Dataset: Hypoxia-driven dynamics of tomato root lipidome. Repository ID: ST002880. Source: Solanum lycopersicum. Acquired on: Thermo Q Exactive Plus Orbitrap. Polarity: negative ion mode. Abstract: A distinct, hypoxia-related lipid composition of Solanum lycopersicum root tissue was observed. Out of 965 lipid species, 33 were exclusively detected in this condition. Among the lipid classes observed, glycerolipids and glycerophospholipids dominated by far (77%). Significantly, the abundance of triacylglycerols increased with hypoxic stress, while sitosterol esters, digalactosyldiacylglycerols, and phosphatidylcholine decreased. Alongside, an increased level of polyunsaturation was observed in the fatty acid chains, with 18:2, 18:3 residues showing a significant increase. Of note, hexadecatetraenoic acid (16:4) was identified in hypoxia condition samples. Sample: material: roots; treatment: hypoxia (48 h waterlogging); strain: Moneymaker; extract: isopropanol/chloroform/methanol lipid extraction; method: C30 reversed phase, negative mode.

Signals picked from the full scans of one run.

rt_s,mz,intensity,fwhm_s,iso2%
52,325.093,4.5e5,8,-
52,261.914,3.5e5,14,-
52,159.029,3.2e5,14,-
52,423.091,3.1e5,11,-
52,385.114,2.6e5,9,-
52,132.867,2.3e5,14,-
52,483.108,2.2e5,6,-
52,127.036,2.2e5,9,-
52,260.916,2.2e5,14,-
52,365.109,2.1e5,9,-
52,319.059,2.1e5,8,-
52,152.995,2.0e5,11,-
52,250.057,1.8e5,11,-
52,623.240,1.7e5,11,-
52,364.096,1.6e5,8,-
52,262.138,1.6e5,8,-
52,160.979,1.6e5,8,-
52,110.898,1.5e5,8,-
52,255.028,1.5e5,8,-
52,199.024,1.4e5,6,-
52,231.051,1.4e5,9,-
52,410.075,1.4e5,9,-
52,281.951,1.3e5,6,-
52,464.148,1.3e5,6,-
52,659.217,1.3e5,6,-
52,265.057,1.2e5,11,-
52,565.193,1.2e5,8,-
52,139.006,1.2e5,9,-
52,163.839,1.2e5,12,-
52,173.868,1.2e5,9,-
52,165.836,1.1e5,8,-
52,182.899,9.7e4,9,-
52,185.894,9.3e4,5,-
52,158.968,8.3e4,9,-
54,240.929,5.4e5,8,-
54,157.050,5.1e5,13,-
54,296.890,5.1e5,6,-
54,358.083,5.0e5,9,-
54,328.119,4.8e5,11,-
54,327.122,4.8e5,11,-
54,348.102,4.0e5,8,-
54,230.900,4.0e5,6,-
54,348.054,3.8e5,8,-
54,254.906,3.7e5,8,-
54,417.214,3.5e5,13,-
54,108.901,3.5e5,8,-
54,374.907,3.5e5,6,-
54,112.945,3.5e5,14,-
54,112.980,3.3e5,9,-
54,160.915,3.2e5,8,-
54,391.080,3.2e5,8,-
54,112.989,3.1e5,14,-
54,308.916,3.1e5,6,-
54,298.888,3.0e5,6,-
54,150.886,2.9e5,6,-
54,559.217,2.6e5,8,-
54,384.936,2.6e5,6,-
54,288.859,2.6e5,6,-
54,322.893,2.6e5,8,-
54,286.862,2.6e5,6,-
54,469.194,2.5e5,11,-
54,226.012,2.5e5,8,-
54,215.033,2.3e5,6,-
54,220.871,2.3e5,6,-
54,347.090,2.1e5,9,-
54,297.111,2.0e5,8,-
54,431.193,2.0e5,8,-
54,364.878,2.0e5,6,-
54,421.091,1.8e5,6,-
54,357.109,1.8e5,13,-
54,225.061,1.8e5,16,-
54,244.877,1.6e5,6,-
54,390.881,1.6e5,6,-
54,459.165,1.6e5,8,-
54,312.865,1.5e5,6,-
54,256.903,1.5e5,6,-
54,314.862,1.3e5,9,-
54,119.946,1.3e5,6,-
54,124.006,1.3e5,8,-
54,251.885,1.3e5,8,-
54,189.003,1.2e5,6,-
54,277.120,1.1e5,8,-
54,323.135,1.1e5,11,-
54,350.051,1.1e5,6,-
54,350.098,1.0e5,6,-
54,304.833,1.0e5,6,-
54,423.122,9.8e4,6,-
54,185.045,9.7e4,10,-
54,369.132,9.4e4,6,-
54,389.182,9.3e4,9,-
54,421.164,8.9e4,6,-
54,246.874,8.7e4,6,-
54,228.009,8.3e4,6,-
54,319.873,7.2e4,6,-
55,118.930,4.0e5,11,-
55,196.946,3.9e5,9,-
55,112.946,3.2e5,9,-
55,237.025,2.9e5,11,-
55,332.922,2.6e5,8,-
55,120.926,1.7e5,6,-
55,301.087,1.6e5,8,-
55,179.055,1.3e5,13,-
55,186.917,1.3e5,6,-
55,248.093,1.2e5,9,-
55,400.909,1.2e5,6,-
55,173.045,1.1e5,8,-
57,145.013,4.3e5,15,-
57,249.062,3.3e5,13,-
57,329.088,3.0e5,13,-
57,474.177,3.0e5,13,-
57,296.083,2.1e5,11,-
57,517.133,2.1e5,8,-
57,172.024,2.1e5,9,-
57,267.028,2.1e5,8,-
59,357.120,4.7e5,13,-
59,224.093,3.2e5,10,-
59,231.087,3.2e5,13,-
59,130.956,3.1e5,11,-
59,201.076,3.1e5,13,-
59,407.156,3.0e5,11,-
59,358.131,3.0e5,13,-
59,189.076,2.9e5,13,-
59,177.019,2.8e5,8,-
59,291.136,2.7e5,11,-
59,265.120,2.6e5,6,-
59,130.943,2.4e5,10,-
59,433.151,2.3e5,13,-
59,157.011,2.3e5,6,-
59,145.040,2.2e5,6,-
59,295.067,2.2e5,10,-
59,615.243,1.9e5,8,-
59,200.129,1.9e5,10,-
59,203.056,1.8e5,11,-
59,279.135,1.8e5,10,-
59,143.034,1.8e5,19,-
59,359.134,1.6e5,13,-
59,169.050,1.4e5,14,-
59,204.051,1.1e5,9,-
59,198.040,1.1e5,8,-
59,253.093,1.0e5,8,-
60,431.229,5.5e5,13,-
60,282.114,5.3e5,13,-
60,186.113,5.1e5,14,-
60,225.113,5.1e5,8,-
60,341.197,5.1e5,10,-
60,179.034,5.0e5,8,-
60,493.229,4.8e5,10,-
60,289.145,4.8e5,8,-
60,479.214,4.7e5,8,-
60,163.039,4.7e5,10,-
60,215.092,4.3e5,10,-
60,117.018,4.3e5,14,-
60,214.145,4.0e5,10,-
60,257.103,3.9e5,10,-
60,315.145,3.8e5,10,-
60,143.070,3.5e5,10,-
60,214.108,3.5e5,8,-
60,213.076,3.4e5,10,-
60,203.092,3.3e5,13,-
60,245.139,3.2e5,16,-
60,238.072,3.2e5,10,-
60,165.055,3.0e5,8,-
60,229.108,2.9e5,11,-
60,231.124,2.8e5,10,-
60,147.044,2.8e5,13,-
60,103.039,2.8e5,19,-
60,209.082,2.8e5,8,-
60,343.213,2.8e5,18,-
60,323.099,2.7e5,6,-
60,267.088,2.6e5,8,-
60,273.135,2.5e5,10,-
60,247.119,2.4e5,14,-
60,551.234,2.4e5,6,-
60,161.081,2.3e5,10,-
60,167.034,2.3e5,6,-
60,241.108,2.3e5,10,-
60,283.118,2.3e5,13,-
60,154.014,2.1e5,10,-
60,271.119,2.0e5,11,-
60,155.070,2.0e5,11,-
60,259.119,2.0e5,8,-
60,403.198,2.0e5,10,-
60,183.066,1.9e5,8,-
60,245.103,1.9e5,11,-
60,467.214,1.8e5,11,-
60,331.105,1.8e5,16,-
60,222.077,1.7e5,10,-
60,355.177,1.6e5,19,-
60,267.124,1.5e5,13,-
60,207.051,1.5e5,26,-
60,275.150,1.4e5,13,-
60,223.097,1.4e5,10,-
60,130.058,1.4e5,14,-
60,297.135,1.4e5,10,-
60,403.234,1.4e5,8,-
60,343.176,1.3e5,8,-
60,134.006,1.2e5,19,-
60,303.182,1.2e5,11,-
60,415.198,1.2e5,11,-
60,331.140,1.1e5,13,-
